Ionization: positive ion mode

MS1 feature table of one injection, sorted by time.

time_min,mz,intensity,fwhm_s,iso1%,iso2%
13.53,133.976,2.4e1,3,-,-
13.53,383.248,2.4e1,10,-,-
13.54,101.965,5.7e1,38,-,-
13.54,102.127,3.7e1,68,-,-
13.54,142.990,3.1e1,4,-,-
13.54,733.540,2.9e1,5,-,-
13.54,570.483,2.4e1,4,-,-
13.55,187.920,2.5e1,6,-,-
13.55,573.384,2.3e1,10,-,-
13.56,391.276,3.5e1,14,-,-
13.56,673.286,3.4e1,5,-,-
13.56,140.993,6.3e1,10,-,-
13.58,633.403,5.5e1,6,48,-
13.58,615.404,4.9e1,15,-,-
13.58,608.246,2.6e1,5,-,-
13.59,732.552,4.9e1,26,53,-
13.59,284.911,3.3e1,5,-,-
13.59,425.213,2.6e1,5,-,-
13.59,780.546,2.4e1,6,-,-
13.60,524.371,3.2e1,5,-,-
13.60,133.973,2.9e1,13,-,-
13.61,617.413,3.9e1,9,-,-
13.61,634.414,3.4e1,5,-,-
13.61,103.959,2.5e1,18,-,-
13.61,297.080,2.4e1,7,-,-
13.61,732.560,3.5e1,4,73,-
13.61,616.400,3.1e1,3,-,-
13.62,640.273,3.4e1,5,-,-
13.62,313.902,2.8e1,2,-,-
13.62,631.379,2.4e1,8,-,-
13.63,244.881,2.4e1,12,-,-
13.64,114.957,2.7e1,9,-,-
13.65,142.988,2.7e1,10,-,-
13.65,662.429,2.4e1,9,-,-
13.66,280.258,8.3e1,5,-,-
13.66,689.283,2.3e1,7,-,-
13.67,613.491,2.4e1,5,-,-
13.67,263.230,2.6e1,4,-,-
13.68,284.904,3.9e1,11,-,-
13.68,524.361,3.3e1,12,-,-
